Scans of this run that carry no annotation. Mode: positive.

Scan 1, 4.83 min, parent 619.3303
STRONG (> 15 %) at m/z 227.129, 289.135, 385.211, 413.211, 421.249, 431.229, 555.318, 601.321, 603.343, 617.361.

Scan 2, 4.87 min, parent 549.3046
STRONG (> 15 %) at m/z 233.087, 363.129, 489.180, 493.289, 494.878, 533.336, 547.291, 547.325, 547.366, 549.300.

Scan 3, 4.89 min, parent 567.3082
STRONG (> 15 %) at m/z 209.084, 241.099, 337.171, 381.228, 385.191, 407.196, 564.359, 565.338, 565.375, 567.314.

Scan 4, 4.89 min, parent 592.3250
STRONG (> 15 %) at m/z 227.127, 239.060, 268.105, 287.069, 351.176, 363.136, 387.203, 399.238, 557.302, 589.317.

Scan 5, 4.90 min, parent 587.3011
STRONG (> 15 %) at m/z 213.111, 227.125, 229.141, 261.105, 270.105, 413.213, 551.312, 569.298, 570.295, 571.318.

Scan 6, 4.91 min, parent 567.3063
STRONG (> 15 %) at m/z 165.088, 183.095, 210.105, 275.122, 279.164, 401.175, 564.350, 565.299, 565.364, 567.311.

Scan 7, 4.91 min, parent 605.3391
STRONG (> 15 %) at m/z 125.097, 227.128, 277.144, 414.241, 421.182, 445.202, 445.248, 587.342, 603.314, 603.388.

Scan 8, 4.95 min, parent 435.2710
STRONG (> 15 %) at m/z 179.032, 189.116, 314.156, 350.143, 401.283, 420.317, 433.251, 435.276.
WEAK (≤ 15 %) at m/z 183.105, 401.246.

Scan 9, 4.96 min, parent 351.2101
STRONG (> 15 %) at m/z 109.033, 138.120, 183.121, 207.109, 209.119, 252.132, 317.149, 321.180, 331.650, 351.213.

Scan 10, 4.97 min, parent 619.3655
STRONG (> 15 %) at m/z 165.091, 171.101, 227.128, 241.121, 285.115, 333.208, 369.222, 602.351, 617.281, 617.367.

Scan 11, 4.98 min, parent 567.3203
STRONG (> 15 %) at m/z 184.144, 225.115, 239.118, 253.151, 407.200, 564.364, 565.293, 565.336, 565.370, 567.320.

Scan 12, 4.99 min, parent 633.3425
STRONG (> 15 %) at m/z 163.112, 171.101, 189.111, 227.127, 397.220, 415.233, 445.239, 569.333, 615.342, 631.342.

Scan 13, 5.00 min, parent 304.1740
STRONG (> 15 %) at m/z 113.060, 153.086, 293.168.
WEAK (≤ 15 %) at m/z 99.046, 114.068, 181.050, 227.057, 229.139, 244.059, 257.144.

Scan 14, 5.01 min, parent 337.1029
STRONG (> 15 %) at m/z 101.060, 245.074, 263.080, 290.154, 335.183, 335.222, 337.105.
WEAK (≤ 15 %) at m/z 221.102, 305.157, 319.240.

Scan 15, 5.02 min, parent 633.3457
STRONG (> 15 %) at m/z 189.110, 227.128, 369.228, 445.245, 446.260, 519.304, 569.324, 573.285, 630.313, 633.354.

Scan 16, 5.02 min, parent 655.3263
STRONG (> 15 %) at m/z 121.103, 423.228, 425.186, 465.252, 467.225, 585.716, 653.303, 653.352, 653.393, 655.333.

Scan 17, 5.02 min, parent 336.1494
STRONG (> 15 %) at m/z 134.067, 134.096, 179.147, 189.114, 227.064, 228.068, 263.064, 300.203, 301.228, 326.150.

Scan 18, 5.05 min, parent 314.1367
STRONG (> 15 %) at m/z 97.101, 125.095, 150.061, 175.097, 205.078, 227.057, 231.056, 249.061, 263.080, 314.135.

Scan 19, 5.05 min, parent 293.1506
STRONG (> 15 %) at m/z 123.090, 152.151, 153.126, 165.093, 171.109, 193.015, 231.106, 235.101, 239.081, 293.150.

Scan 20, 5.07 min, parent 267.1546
STRONG (> 15 %) at m/z 105.069, 121.066, 249.151, 267.156.
WEAK (≤ 15 %) at m/z 109.104, 127.079, 187.151, 201.094, 251.202, 265.092.

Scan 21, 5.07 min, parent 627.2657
STRONG (> 15 %) at m/z 213.117, 227.131, 284.164, 439.163, 457.176, 471.171, 595.242, 624.314, 625.308, 627.268.

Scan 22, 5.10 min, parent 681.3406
STRONG (> 15 %) at m/z 184.076, 335.181, 427.200, 679.332, 679.395, 681.344.
WEAK (≤ 15 %) at m/z 82.066, 207.071, 389.169, 440.979.

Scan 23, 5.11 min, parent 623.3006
STRONG (> 15 %) at m/z 623.307.
WEAK (≤ 15 %) at m/z 209.078, 227.123, 249.109, 337.099, 343.169, 435.197, 437.215, 621.344, 621.395.

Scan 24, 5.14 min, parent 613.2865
STRONG (> 15 %) at m/z 227.058, 245.069, 263.077, 267.090, 425.189, 426.189, 611.329, 613.288.
WEAK (≤ 15 %) at m/z 283.089, 443.197.

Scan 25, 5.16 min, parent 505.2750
STRONG (> 15 %) at m/z 167.108, 317.171, 503.296, 505.278.
WEAK (≤ 15 %) at m/z 246.229, 248.079, 303.108, 318.172, 404.205, 469.346.

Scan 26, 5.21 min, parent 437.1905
STRONG (> 15 %) at m/z 437.196.
WEAK (≤ 15 %) at m/z 126.098, 233.121, 272.123, 303.119, 337.205, 368.165, 419.200, 435.192, 435.272.

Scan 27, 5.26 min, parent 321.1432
STRONG (> 15 %) at m/z 107.047, 125.094, 151.072, 159.122, 169.070, 176.082, 185.092, 203.135, 247.164, 263.088.

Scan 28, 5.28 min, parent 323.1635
STRONG (> 15 %) at m/z 176.083, 177.090, 221.063, 243.101, 321.202, 323.163.
WEAK (≤ 15 %) at m/z 105.073, 161.061, 206.120, 233.139.

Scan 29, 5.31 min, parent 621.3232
STRONG (> 15 %) at m/z 173.129, 181.031, 217.161, 297.167, 337.105, 419.243, 583.350, 618.346, 619.376, 621.330.

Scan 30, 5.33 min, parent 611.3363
STRONG (> 15 %) at m/z 210.100, 227.126, 344.203, 423.233, 465.719, 581.272, 595.373, 609.323, 609.359, 611.338.

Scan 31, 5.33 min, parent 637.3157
STRONG (> 15 %) at m/z 216.126, 239.129, 263.076, 295.218, 335.186, 449.179, 634.339, 635.311, 635.379, 637.321.

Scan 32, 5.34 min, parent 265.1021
STRONG (> 15 %) at m/z 99.046, 99.078, 114.066, 121.096, 209.113, 226.096, 247.086, 247.127, 249.144, 249.191.

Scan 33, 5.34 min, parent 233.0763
STRONG (> 15 %) at m/z 105.051, 163.111, 194.099, 215.018, 215.170, 233.078.

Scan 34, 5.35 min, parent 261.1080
STRONG (> 15 %) at m/z 261.111.
WEAK (≤ 15 %) at m/z 95.044, 113.062, 122.109, 151.112, 155.096, 210.114, 227.197, 244.199, 259.157.

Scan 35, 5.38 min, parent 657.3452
STRONG (> 15 %) at m/z 149.064, 227.128, 334.101, 337.104, 338.110, 339.109, 340.114, 415.231, 621.339.
WEAK (≤ 15 %) at m/z 655.300.

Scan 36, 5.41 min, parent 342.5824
STRONG (> 15 %) at m/z 105.034, 149.038, 149.061, 209.057, 212.983, 239.000, 265.011, 283.025, 284.029, 285.022.

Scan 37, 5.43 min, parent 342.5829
STRONG (> 15 %) at m/z 105.034, 149.059, 153.975, 200.998, 201.116, 212.985, 268.019, 283.027, 285.024, 287.023.

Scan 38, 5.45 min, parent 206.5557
STRONG (> 15 %) at m/z 105.033, 105.053, 160.989, 176.110, 179.001, 196.988, 197.013, 201.003, 204.064.
WEAK (≤ 15 %) at m/z 203.058.

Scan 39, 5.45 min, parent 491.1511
STRONG (> 15 %) at m/z 149.061, 160.991, 319.197, 334.097, 334.223, 335.097, 389.093, 455.355, 475.109, 489.281.

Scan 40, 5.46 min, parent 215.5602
STRONG (> 15 %) at m/z 95.085, 105.034, 106.039, 152.953, 155.104, 189.041, 196.154, 197.014, 204.056, 209.079.

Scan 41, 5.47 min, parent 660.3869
STRONG (> 15 %) at m/z 189.112, 203.112, 209.159, 252.107, 281.134, 337.104, 341.250, 439.250, 472.317, 529.771.

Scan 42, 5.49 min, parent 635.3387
STRONG (> 15 %) at m/z 319.225, 337.104, 338.108, 633.355, 635.342.
WEAK (≤ 15 %) at m/z 223.135, 337.193, 409.214, 447.239, 447.271.

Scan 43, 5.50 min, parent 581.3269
STRONG (> 15 %) at m/z 181.098, 184.109, 201.054, 319.225, 337.104, 393.239, 409.153, 430.661, 579.347, 581.328.

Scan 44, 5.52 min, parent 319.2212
STRONG (> 15 %) at m/z 155.129, 206.201, 209.045, 218.198, 220.100, 253.142, 269.118, 282.251, 317.203, 319.225.

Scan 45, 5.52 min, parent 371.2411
STRONG (> 15 %) at m/z 189.111, 259.224, 371.241.
WEAK (≤ 15 %) at m/z 121.068, 122.104, 125.096, 171.115, 184.077, 187.072, 199.128.

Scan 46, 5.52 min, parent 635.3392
STRONG (> 15 %) at m/z 172.096, 249.107, 279.188, 293.124, 319.219, 321.170, 337.104, 633.358, 633.393, 635.336.

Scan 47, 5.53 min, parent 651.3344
STRONG (> 15 %) at m/z 201.128, 221.150, 225.160, 337.105, 338.108, 376.186, 411.234, 459.176, 649.341, 651.331.

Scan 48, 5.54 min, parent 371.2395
STRONG (> 15 %) at m/z 125.097, 127.112, 189.115, 371.243.
WEAK (≤ 15 %) at m/z 93.072, 97.101, 224.071, 241.075, 343.195, 369.288.

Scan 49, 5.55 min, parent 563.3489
STRONG (> 15 %) at m/z 95.083, 198.084, 227.123, 228.131, 372.225, 433.236, 437.299, 545.318, 561.341, 563.356.

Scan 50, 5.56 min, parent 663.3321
STRONG (> 15 %) at m/z 249.113, 475.233, 663.336.
WEAK (≤ 15 %) at m/z 189.112, 228.134, 243.111, 250.117, 437.218, 476.232, 661.397.

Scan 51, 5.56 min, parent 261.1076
STRONG (> 15 %) at m/z 113.073, 135.113, 149.009, 172.122, 187.115, 188.092, 226.123, 235.135, 243.083, 261.106.

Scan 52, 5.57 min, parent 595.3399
STRONG (> 15 %) at m/z 123.077, 283.152, 319.018, 409.221, 417.265, 435.240, 456.508, 549.340, 593.330, 595.348.

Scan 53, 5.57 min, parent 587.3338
STRONG (> 15 %) at m/z 125.099, 227.127, 233.078, 261.109, 305.169, 308.164, 399.243, 400.239, 401.236, 570.341.

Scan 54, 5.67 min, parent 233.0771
STRONG (> 15 %) at m/z 99.080, 139.074, 147.118, 149.111, 151.072, 185.083, 187.098, 198.094, 215.058, 233.079.

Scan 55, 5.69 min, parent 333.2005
STRONG (> 15 %) at m/z 149.062, 167.067, 170.079, 176.081, 199.116, 238.213, 239.238, 251.125, 262.056, 333.200.

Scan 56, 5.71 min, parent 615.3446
STRONG (> 15 %) at m/z 155.109, 227.129, 277.147, 375.154, 398.134, 425.253, 490.282, 501.292, 601.329, 615.347.

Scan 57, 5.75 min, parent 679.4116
STRONG (> 15 %) at m/z 491.310, 677.332, 677.390, 679.420.
WEAK (≤ 15 %) at m/z 291.199, 351.174, 398.194, 585.335, 657.153, 677.347.

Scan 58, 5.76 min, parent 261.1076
STRONG (> 15 %) at m/z 95.048, 113.060, 127.110, 135.099, 137.095, 183.064, 185.129, 261.107.

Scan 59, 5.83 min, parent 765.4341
STRONG (> 15 %) at m/z 260.116, 304.118, 329.174, 330.719, 379.191, 463.723, 494.737, 495.339, 763.441, 765.433.

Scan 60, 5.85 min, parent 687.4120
STRONG (> 15 %) at m/z 97.064, 251.128, 255.136, 312.186, 457.227, 539.344, 575.247, 670.311, 685.421, 687.418.

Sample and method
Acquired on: maXis
This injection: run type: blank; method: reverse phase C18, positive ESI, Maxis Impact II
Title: Lululemon clothes study
MassIVE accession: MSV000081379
